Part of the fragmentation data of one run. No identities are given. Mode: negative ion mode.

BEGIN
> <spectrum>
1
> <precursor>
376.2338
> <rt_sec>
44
362.2323 71.7, 362.0772 9.9, 335.1817 14.8, 280.2394 9.9, 258.0808 9.9, 250.0775 41.4, 228.2015 14.8, 227.2048 9.9
202.0250 14.8, 178.0179 9.9, 168.1060 4.9, 165.0084 4.9, 163.0340 4.9, 153.1022 4.9, 152.9770 4.9, 150.9933 4.9
150.0158 4.9, 148.0446 19.7, 136.0058 9.9, 129.0563 9.9, 124.0060 24.7, 121.9924 9.9, 119.9752 37.7, 106.9834 9.9
91.0546 9.9, 80.9649 71.0, 79.9565 100.0, 61.9914 14.8
END

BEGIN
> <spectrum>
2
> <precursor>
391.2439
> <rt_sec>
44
376.2166 13.5, 255.2329 100.0, 152.9909 9.7, 124.0076 4.1, 61.9880 9.1
END

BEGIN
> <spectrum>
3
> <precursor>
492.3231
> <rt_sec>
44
490.7872 19.1, 474.2481 12.7, 460.1392 12.7, 448.2287 100.0, 448.0204 12.7, 418.1795 19.1, 416.1559 31.8, 391.2382 12.7
374.2050 12.7, 277.2105 12.7, 264.1964 12.7, 255.2351 97.6, 242.0186 12.7, 218.0174 12.7, 180.0034 12.7, 163.0412 25.4
152.9892 12.7, 129.0515 31.8, 124.0060 59.3, 119.9767 12.7, 91.0573 19.1, 80.9649 12.7, 79.9590 12.7, 61.9914 12.7
END

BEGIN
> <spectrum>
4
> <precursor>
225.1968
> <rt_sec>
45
190.0187 6.8, 133.9910 13.1, 129.0564 100.0, 91.0547 5.1, 83.0508 13.3, 80.9663 33.1, 79.9553 6.8
END

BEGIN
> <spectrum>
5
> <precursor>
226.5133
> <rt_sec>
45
224.1649 42.9, 135.0129 42.9, 134.0236 42.9, 130.0577 42.9, 129.0564 100.0, 122.9738 42.9, 101.0645 42.9, 96.0550 42.9
87.0146 42.9, 84.0166 42.9, 82.0358 42.9, 79.9515 42.9, 61.9903 42.9
END

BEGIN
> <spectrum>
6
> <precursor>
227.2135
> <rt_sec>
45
209.1904 100.0
END

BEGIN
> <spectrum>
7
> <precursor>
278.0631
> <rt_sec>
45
229.2132 5.1, 212.0743 7.7, 170.0577 12.8, 165.0121 5.1, 129.0580 5.1, 124.0139 10.2, 106.9806 43.1, 94.9809 5.1
80.9637 100.0, 79.9566 63.6, 61.9881 30.5, 41.9972 5.1
END

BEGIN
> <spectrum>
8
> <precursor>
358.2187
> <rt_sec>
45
331.1701 89.0, 313.0576 18.8, 286.2207 47.1, 278.0467 18.8, 250.0576 9.4, 220.1788 9.4, 220.0162 9.4, 214.0805 9.4
207.0132 9.4, 200.0247 9.4, 194.1477 18.8, 184.9886 9.4, 182.1498 9.4, 172.0445 18.8, 165.0121 9.4, 157.0555 9.4
130.0657 18.8, 129.0580 100.0, 124.0108 18.8, 119.9784 9.4, 106.9806 37.7, 91.0574 18.8, 80.9650 63.9, 79.9591 28.2
61.9881 18.8, 59.0130 9.4, 58.0250 9.4, 41.9981 28.2
END

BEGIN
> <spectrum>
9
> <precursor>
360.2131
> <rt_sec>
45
333.1807 100.0, 119.9753 4.8, 80.9650 7.3
END

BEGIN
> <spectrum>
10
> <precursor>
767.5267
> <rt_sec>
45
301.2144 34.0, 255.2330 100.0, 152.9945 14.4
END

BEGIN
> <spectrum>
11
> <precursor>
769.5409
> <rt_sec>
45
767.4943 100.0, 303.2275 12.7, 255.2308 32.6
END

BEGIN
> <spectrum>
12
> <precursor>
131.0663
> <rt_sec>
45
129.0564 50.0, 100.9403 50.0, 99.9220 42.8, 85.0529 50.0, 83.0520 50.0, 70.0467 42.8, 68.9980 100.0, 59.0281 42.8
END

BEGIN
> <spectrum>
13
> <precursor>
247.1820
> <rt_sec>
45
219.0667 50.0, 213.1891 100.0, 205.0123 50.0, 195.1711 50.0, 185.0269 50.0, 177.0144 50.0, 167.0365 50.0, 164.0423 50.0
130.9889 50.0, 129.0612 100.0, 124.0014 50.0, 122.9738 50.0, 115.0534 50.0, 96.9592 50.0, 94.9809 50.0, 91.0520 50.0
90.0104 42.8, 83.0303 50.0, 80.9650 100.0, 79.9603 50.0, 74.0229 42.8, 73.0288 42.8, 71.0133 50.0, 69.0377 50.0
61.9925 50.0, 59.0184 50.0, 58.0282 42.8, 41.9999 50.0
END

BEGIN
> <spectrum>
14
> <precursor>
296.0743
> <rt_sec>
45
226.0562 13.7, 188.0710 40.0, 161.0592 11.4, 160.0780 13.9, 150.0228 11.6, 133.9910 9.1, 124.0076 100.0, 121.9909 9.4
119.9768 5.7, 106.9820 11.2, 80.9637 48.9, 79.9566 21.0
END

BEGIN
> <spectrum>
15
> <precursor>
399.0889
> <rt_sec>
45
372.1501 40.0, 345.0926 60.0, 291.0866 40.0, 283.2448 40.0, 265.0447 20.0, 237.0837 20.0, 228.1846 40.0, 227.1880 20.0
213.0906 20.0, 199.0778 40.0, 181.0873 40.0, 179.0977 20.0, 175.0101 20.0, 172.0409 20.0, 155.0805 20.0, 130.0545 20.0
129.0612 100.0, 124.0076 40.0, 121.9723 20.0, 119.9722 40.0, 113.0275 20.0, 96.9565 40.0, 91.0627 40.0, 85.0244 20.0
80.9612 40.0, 79.9578 40.0, 61.9881 60.0, 59.0151 20.0
END

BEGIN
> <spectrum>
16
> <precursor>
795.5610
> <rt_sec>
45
768.4250 15.1, 721.5018 30.2, 557.2847 15.1, 554.1905 13.0, 540.2359 13.0, 539.2662 13.0, 538.2126 13.0, 537.3295 13.0
536.2355 15.1, 515.2598 13.0, 511.2927 13.0, 508.2563 13.0, 455.3020 15.1, 399.1780 15.1, 399.0657 45.3, 329.2497 15.1
312.0614 15.1, 303.2299 15.1, 301.2217 100.0, 275.2022 45.3, 255.2353 30.2, 227.2049 15.1, 129.0596 60.4, 125.0442 13.0
124.0092 13.0, 119.9830 15.1, 80.9182 13.0, 79.9578 15.1
END

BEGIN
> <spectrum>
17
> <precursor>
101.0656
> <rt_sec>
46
101.0630 100.0, 84.9530 33.3, 81.9517 28.6, 57.9971 33.3
END

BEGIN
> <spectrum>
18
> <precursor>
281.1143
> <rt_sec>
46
129.0546 100.0, 41.9990 26.1
END

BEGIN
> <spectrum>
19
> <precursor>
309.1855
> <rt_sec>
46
291.1941 26.8, 265.1770 17.9, 252.0948 17.9, 213.1868 35.7, 210.0243 26.8, 208.1082 26.8, 183.1390 26.8, 180.0862 17.9
179.1069 60.4, 175.0862 17.9, 166.0280 17.9, 165.0390 8.9, 162.1058 17.9, 161.0911 61.1, 151.1141 35.7, 149.9778 8.9
129.0546 35.7, 121.9768 8.9, 119.9720 100.0, 101.0588 17.9, 96.9591 17.9, 95.0109 17.9, 80.9649 17.9, 79.9577 35.7
61.9880 35.7, 57.0358 17.9, 44.9978 17.9, 41.0059 8.9
END

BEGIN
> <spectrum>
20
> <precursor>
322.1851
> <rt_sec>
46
304.2361 7.1, 222.1639 7.1, 214.0535 7.1, 166.0207 24.2, 124.0043 100.0, 122.9768 10.6, 80.9661 7.1, 79.9615 14.1
59.0118 10.6
END

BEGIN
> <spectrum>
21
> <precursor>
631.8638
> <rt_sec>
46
629.8722 7.7, 596.2217 7.7, 588.3624 7.7, 542.2426 7.7, 511.2380 7.7, 508.2144 7.7, 480.1665 7.7, 431.2695 7.7
401.1707 7.7, 338.0770 7.7, 317.1859 7.7, 315.1967 7.7, 313.1841 15.5, 311.1629 7.7, 295.1764 7.7, 255.2417 7.7
218.0131 7.7, 165.8994 7.7, 153.9797 7.7, 152.9960 7.7, 144.0485 6.6, 135.0862 7.7, 129.0594 15.5, 126.0108 7.7
124.0059 100.0, 119.9813 7.7, 80.9687 7.7, 61.9869 7.7
END

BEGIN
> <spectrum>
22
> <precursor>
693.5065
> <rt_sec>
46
649.4268 18.3, 632.2975 18.3, 631.8312 73.0, 631.4321 36.5, 613.2551 18.3, 563.2147 18.3, 465.2293 18.3, 455.2324 18.3
393.2697 18.3, 377.1328 18.3, 374.2564 18.3, 335.2303 18.3, 325.2023 36.5, 317.2034 18.3, 305.1388 18.3, 301.2018 18.3
300.0323 36.5, 293.2119 36.5, 255.2327 100.0, 227.2025 54.8, 175.0136 18.3, 152.9908 18.3, 140.0041 18.3, 129.0562 73.0
124.0090 18.3, 122.9768 36.5, 119.9813 36.5, 61.9891 36.5
END

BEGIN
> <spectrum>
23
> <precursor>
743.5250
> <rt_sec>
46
741.1521 9.7, 725.2919 9.7, 707.3328 9.7, 699.4017 9.7, 693.4717 100.0, 693.2496 9.7, 639.4487 9.7, 613.2377 9.7
563.2114 8.3, 553.1878 8.3, 547.5272 8.3, 545.4280 8.3, 505.2440 9.7, 494.2206 9.7, 487.2256 19.4, 413.2052 9.7
391.2407 9.7, 317.2134 19.4, 315.1917 29.2, 291.1677 9.7, 277.2221 19.4, 255.2350 38.9, 164.0331 19.4, 155.0033 8.3
153.9797 8.3, 129.0626 9.7, 119.9751 9.7, 61.9891 19.4
END

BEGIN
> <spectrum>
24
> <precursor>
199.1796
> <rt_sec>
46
98.0053 5.6, 69.0353 100.0, 51.0242 5.6
END

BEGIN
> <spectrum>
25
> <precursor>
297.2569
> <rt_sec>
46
279.2309 88.1, 265.1381 12.4, 253.2541 12.4, 227.0564 12.4, 225.2263 12.4, 221.1575 12.4, 199.1330 20.6, 197.1509 12.4
189.0704 20.6, 183.1352 12.4, 183.0116 16.5, 173.0818 12.4, 148.0411 8.2, 136.0795 8.2, 129.0546 100.0, 125.0110 20.6
124.0043 55.7, 119.9797 12.4, 119.0457 8.2, 99.0459 8.2, 96.9632 8.2, 85.0294 8.2, 81.9517 8.2, 80.9611 38.5
79.9552 16.5, 69.0318 8.2, 59.0161 32.7, 57.0369 8.2
END

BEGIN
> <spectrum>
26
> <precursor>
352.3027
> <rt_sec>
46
297.2419 15.1, 280.0464 10.6, 222.9711 4.4, 88.0386 100.0, 61.9869 4.4
END

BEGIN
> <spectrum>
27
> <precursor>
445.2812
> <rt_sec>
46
129.0546 100.0
END

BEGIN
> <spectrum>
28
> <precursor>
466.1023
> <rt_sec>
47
445.3203 9.9, 422.3132 6.6, 392.2086 9.9, 358.2365 6.6, 338.2527 6.6, 300.1930 6.6, 273.2215 6.6, 240.9964 100.0
180.0768 6.6, 136.9382 6.6, 130.0607 9.9, 129.0578 41.4, 122.9783 6.6, 119.9828 9.9, 96.9605 18.9, 61.9869 13.2
END

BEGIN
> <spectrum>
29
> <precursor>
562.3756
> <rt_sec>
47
550.3555 41.5, 526.3908 14.6, 524.3744 14.6, 518.2300 52.6, 502.2255 21.9, 491.2228 14.6, 482.2350 14.6, 474.2355 29.3
319.1034 7.3, 288.1613 7.3, 281.2517 100.0, 280.1028 7.3, 271.2020 7.3, 269.1831 7.3, 225.0028 7.3, 215.0725 7.3
208.0251 7.3, 206.0112 14.6, 204.0192 7.3, 152.9960 21.9, 130.0639 14.6, 129.0562 21.9, 126.9100 7.3, 123.9777 7.3
122.9737 21.9, 121.9721 14.6, 119.9767 60.5, 61.9891 29.3
END

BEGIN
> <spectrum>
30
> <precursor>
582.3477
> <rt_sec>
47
564.2324 11.9, 562.3479 9.0, 562.2146 6.0, 546.2258 6.0, 538.2478 6.0, 520.2506 9.0, 485.2516 6.0, 426.1774 6.0
336.2165 9.0, 329.2493 6.0, 301.2091 100.0, 298.1051 9.0, 281.2517 6.0, 280.0863 9.0, 257.2235 6.0, 203.1790 9.0
164.0349 6.0, 152.9978 6.0, 129.0530 38.6, 122.9768 9.0, 119.9736 33.1, 78.9556 6.0, 61.9891 6.0
END

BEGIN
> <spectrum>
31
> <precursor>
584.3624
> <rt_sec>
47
582.3138 55.4, 566.2336 10.0, 548.2344 15.0, 523.2455 10.0, 457.2135 10.0, 402.1733 10.0, 336.2397 5.0, 326.2041 5.0
319.1134 5.0, 317.1909 5.0, 305.1487 5.0, 303.2344 100.0, 302.2271 5.0, 301.2116 28.6, 298.1075 5.0, 293.1951 5.0
280.0934 19.9, 269.1162 5.0, 259.2582 10.0, 257.1987 5.0, 256.1203 5.0, 236.0955 5.0, 191.0485 5.0, 152.9943 10.0
130.0639 5.0, 129.0530 19.9, 122.9830 10.0, 119.9705 19.9
END

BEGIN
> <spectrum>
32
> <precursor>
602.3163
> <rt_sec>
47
584.3367 35.6, 558.2232 21.4, 526.1974 14.2, 515.2080 14.2, 514.2260 14.2, 499.2067 14.2, 486.2334 14.2, 483.2076 14.2
482.2010 84.3, 481.2140 14.2, 413.1681 14.2, 333.1033 7.1, 315.1992 14.2, 308.1929 7.1, 303.2320 100.0, 302.2075 7.1
301.2018 7.1, 298.0371 7.1, 294.1849 7.1, 259.2492 7.1, 242.0272 7.1, 241.2037 7.1, 206.0072 7.1, 205.2052 7.1
129.0578 21.4, 119.9782 21.4, 94.9794 7.1, 61.9924 14.2
END

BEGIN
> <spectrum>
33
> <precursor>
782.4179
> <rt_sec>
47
602.4280 100.0, 602.3039 100.0, 558.2265 66.7, 526.1393 66.7, 516.2676 33.3, 483.1797 33.3, 482.2195 33.3, 481.2109 33.3
473.1069 66.7, 462.1971 33.3, 456.2404 66.7, 338.1183 33.3, 319.2239 66.7, 311.1629 33.3, 303.2369 66.7, 301.2091 33.3
298.0517 33.3, 218.0152 33.3, 191.0485 33.3, 175.0229 33.3, 153.9815 33.3, 152.9960 66.7, 130.0543 33.3, 129.0530 66.7
122.9799 33.3, 119.9720 100.0, 108.0105 33.3, 61.9902 33.3
END

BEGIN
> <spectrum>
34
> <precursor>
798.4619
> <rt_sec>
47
782.3784 100.0, 762.3861 40.2, 754.2594 40.2, 724.3839 20.1, 710.2323 20.1, 704.4019 20.1, 632.9444 20.1, 580.2031 20.1
531.2771 20.1, 522.2526 20.1, 520.2410 20.1, 519.2350 20.1, 476.2513 20.1, 466.9435 20.1, 443.6967 20.1, 409.2526 20.1
335.2149 20.1, 319.2214 20.1, 317.2184 40.2, 218.0110 20.1, 206.0072 20.1, 152.9978 40.2, 129.0514 60.3, 122.9737 40.2
119.9736 40.2, 108.0164 20.1, 80.9168 40.2, 61.9891 40.2
END

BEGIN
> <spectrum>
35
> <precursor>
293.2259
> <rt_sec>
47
275.2019 100.0, 249.1848 47.3, 236.1086 31.2, 235.1702 29.8, 223.1286 44.9, 221.1555 62.5, 220.1494 28.9, 209.1516 16.1
195.1396 82.8, 193.1248 12.1, 183.1372 39.6, 177.1302 12.1, 171.1019 25.1, 167.1090 16.1, 157.0871 12.1, 141.0920 16.1
135.1124 12.1, 129.0547 22.1, 127.0795 12.1, 125.0975 16.1, 121.1015 20.1, 113.0961 43.5, 97.0629 12.1, 96.9605 16.1
91.0573 20.1, 83.0507 12.1, 61.9902 12.1, 59.0151 32.7
END

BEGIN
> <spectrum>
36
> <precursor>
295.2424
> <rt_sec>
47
293.2097 9.9, 277.2175 100.0, 275.1973 6.0, 251.2009 7.9, 225.1462 21.1, 199.1708 6.0, 195.1356 33.9, 183.1372 7.9
171.0983 29.1, 129.0531 7.9, 103.0563 6.0, 83.0469 6.0, 59.0161 7.9
END

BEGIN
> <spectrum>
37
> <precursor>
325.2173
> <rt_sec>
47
307.2710 8.9, 293.1736 100.0, 281.2118 5.6, 275.1646 32.1, 251.2366 4.7, 249.1826 38.8, 207.1727 6.4, 193.1619 5.6
183.0098 5.6, 167.1399 10.6, 161.1375 4.7, 115.0367 11.4, 61.9880 6.4, 59.0151 4.7
END

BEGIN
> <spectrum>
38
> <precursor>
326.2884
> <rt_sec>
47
324.2679 11.1, 294.1778 79.4, 293.1784 27.7, 282.2213 16.6, 281.2141 11.1, 280.2723 11.1, 276.1679 27.7, 275.1670 16.6
251.2410 11.1, 250.1819 49.5, 249.1848 48.8, 207.1768 11.1, 187.1354 5.5, 184.0150 11.1, 181.0985 5.5, 171.1001 5.5
167.1453 5.5, 151.0762 5.5, 150.0760 11.1, 137.0616 5.5, 129.0531 11.1, 124.0060 11.1, 115.0428 11.1, 111.0209 11.1
106.9790 5.5, 91.0573 5.5, 88.0440 100.0, 80.9637 11.1
END

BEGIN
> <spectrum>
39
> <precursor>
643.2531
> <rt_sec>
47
625.1869 40.0, 607.2461 40.0, 601.2216 40.0, 583.2029 40.0, 567.1940 40.0, 557.2178 60.0, 542.1871 60.0, 539.2200 100.0
507.1855 60.0, 499.2038 40.0, 481.1865 80.0, 423.1051 40.0, 335.1970 20.0, 325.1872 20.0, 319.2265 20.0, 317.2285 20.0
315.1944 20.0, 299.2029 40.0, 295.1186 20.0, 289.1833 20.0, 255.2373 40.0, 251.1052 20.0, 129.0594 40.0, 122.9737 60.0
119.9752 60.0, 94.9809 20.0, 79.9565 40.0, 61.9936 40.0
END

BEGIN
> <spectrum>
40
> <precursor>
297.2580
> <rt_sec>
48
295.2296 13.5, 279.2334 100.0, 265.1474 16.9, 261.2216 10.1, 247.1349 13.5, 221.1597 19.7, 199.1291 10.1, 189.0705 13.5
183.1429 6.7, 183.0098 16.9, 171.1056 16.9, 169.1188 10.1, 162.0611 6.7, 157.0889 6.7, 155.1101 10.1, 149.0191 10.1
129.0579 16.9, 127.1096 6.7, 124.0044 13.5, 111.0446 6.7, 106.9848 6.7, 97.0671 6.7, 95.9502 6.7, 83.0494 13.5
80.9637 6.7, 79.9590 6.7, 59.0194 6.7, 57.0337 10.1
END

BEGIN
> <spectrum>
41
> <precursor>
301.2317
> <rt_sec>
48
297.2348 62.1, 284.9974 20.3, 282.9986 40.6, 279.2357 20.3, 266.9674 20.3, 241.1471 20.3, 185.0114 10.1, 175.1513 30.4
171.1074 10.1, 166.0588 10.1, 165.1275 10.1, 162.0647 10.1, 161.0483 10.1, 157.0959 10.1, 155.0681 10.1, 150.9674 10.1
149.1015 10.1, 134.9916 20.3, 129.0547 40.6, 121.1046 20.3, 119.9767 66.9, 91.0560 30.4, 85.0334 20.3, 81.9542 20.3
79.9565 30.4, 59.0107 100.0, 44.9988 20.3, 41.9981 20.3
END

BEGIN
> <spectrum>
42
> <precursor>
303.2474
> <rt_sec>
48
284.9713 64.2, 268.9388 25.7, 259.2357 25.7, 243.1808 25.7, 241.1602 25.7, 231.2130 25.7, 225.0113 100.0, 218.0111 25.7
208.9830 25.7, 203.1451 38.5, 187.1181 25.7, 175.0732 12.8, 165.0950 12.8, 164.0728 12.8, 163.1434 12.8, 161.0305 12.8
159.0819 25.7, 152.9613 12.8, 150.0175 25.7, 147.1159 12.8, 129.0563 38.5, 109.0662 38.5, 96.9577 25.7, 95.0493 25.7
83.0494 25.7, 80.9674 38.5, 71.0512 51.4, 59.0161 64.2
END

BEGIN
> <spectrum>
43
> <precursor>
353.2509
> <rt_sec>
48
335.2253 11.3, 317.2085 4.4, 295.1886 90.5, 279.1935 27.7, 277.1777 73.3, 199.1331 100.0, 197.1194 11.1, 153.0917 22.0
151.0797 10.7, 137.0945 7.4
END

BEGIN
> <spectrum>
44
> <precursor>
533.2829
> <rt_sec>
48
489.2659 100.0, 474.2387 46.9, 61.9891 4.9
END

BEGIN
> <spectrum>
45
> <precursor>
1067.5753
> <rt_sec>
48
533.2551 100.0, 511.2128 6.5
END

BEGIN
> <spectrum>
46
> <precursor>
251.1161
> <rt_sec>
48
177.0029 7.2, 134.0624 7.2, 122.9768 10.8, 113.0363 100.0, 111.0253 7.2, 106.0406 18.0, 91.0572 34.9, 79.9577 10.8
61.9891 10.8, 59.0118 7.2, 41.9981 14.4
END

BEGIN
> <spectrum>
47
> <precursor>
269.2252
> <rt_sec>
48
267.1924 66.6, 251.2097 100.0, 209.0845 33.3, 195.1022 33.3, 173.1169 33.3, 171.1055 100.0, 155.0943 33.3, 152.0363 33.3
143.0702 33.3, 137.1010 33.3, 127.1159 33.3, 124.9639 33.3, 122.9768 66.6, 116.9269 66.6, 111.0312 33.3, 97.0657 33.3
96.9563 33.3, 87.0472 66.6, 81.9567 33.3, 81.0370 33.3, 79.9577 66.6, 74.0276 28.6, 68.9979 28.6, 61.9891 28.6
59.0129 66.6, 43.0197 28.6, 41.9999 66.6, 41.0013 33.3
END

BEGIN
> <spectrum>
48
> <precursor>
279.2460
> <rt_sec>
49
273.0287 100.0, 181.0965 25.0, 179.0523 25.0, 177.0253 25.0, 176.0264 25.0, 175.0359 25.0, 171.0688 25.0, 169.0584 25.0
161.0572 25.0, 137.0352 25.0, 129.0514 25.0, 124.9859 25.0, 123.0905 25.0, 122.9768 25.0, 119.9736 50.0, 115.0186 25.0
111.0031 25.0, 107.0531 25.0, 101.0164 25.0, 96.9646 75.0, 93.0216 25.0, 92.0482 50.0, 87.0512 25.0, 85.0281 25.0
80.9649 50.0, 68.0510 50.0, 61.9902 25.0, 59.0150 75.0
END

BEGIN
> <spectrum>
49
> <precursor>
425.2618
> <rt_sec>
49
351.2147 6.3, 349.2265 5.7, 308.1904 4.5, 240.1332 100.0, 223.1033 11.7, 222.1262 36.2, 221.1638 4.5, 201.1290 6.1
180.1013 4.5, 169.0986 22.5, 140.0706 4.5, 129.0562 5.7, 127.0509 9.2, 84.0088 4.5, 61.9891 21.8
END

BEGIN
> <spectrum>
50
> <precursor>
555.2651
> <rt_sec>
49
519.2925 7.3, 513.2354 4.9, 511.2444 7.3, 483.2168 9.7, 481.1985 4.9, 473.2322 4.9, 461.2217 4.9, 460.2142 9.7
425.2379 56.8, 351.2147 4.9, 240.1332 12.2, 227.1029 4.9, 223.1075 4.9, 209.1149 4.9, 129.0562 100.0, 122.9752 16.6
119.9782 9.7, 94.9808 4.9, 59.0161 4.9
END

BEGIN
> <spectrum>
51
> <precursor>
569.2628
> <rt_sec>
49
555.2389 84.3, 533.2548 100.0, 507.2422 19.1, 489.2594 62.7, 401.1762 19.1, 393.2083 9.5, 357.1973 9.5, 355.0995 9.5
339.1812 9.5, 337.1086 9.5, 309.2126 9.5, 283.1284 19.1, 231.0121 9.5, 165.0082 9.5, 164.0331 9.5, 163.0285 9.5
152.9926 9.5, 140.9918 9.5, 129.0562 47.7, 122.9783 38.2, 121.0241 9.5, 119.9797 19.1, 116.9285 9.5, 112.9556 28.6
111.0475 9.5, 96.9619 9.5, 78.9144 9.5, 61.9880 9.5
END

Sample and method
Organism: Haliotis discus hannai
MS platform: ABI Sciex 5600 TripleTOF
Preparation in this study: Hepatopancreas of three pooled abalones ground in liquid nitrogen, extracted with methanol:acetonitrile:water 2:2:1, dried and reconstituted; HILIC UHPLC (BEH Amide) on TripleTOF 6600, positive and negative mode.
Method: negative ion mode, HILIC
Material: hepatopancreas
Acclimation: 30 °C for 62 days
Treatment: 31 °C acute heat for 3 hours
Sample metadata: chromatography: HILIC; Acquity UPLC BEH Amide (100 x 2.1mm, 1.7µm)
Study: Metabolomics Adaptation of Juvenile Pacific Abalone Haliotis discus hannai to Heat Stress
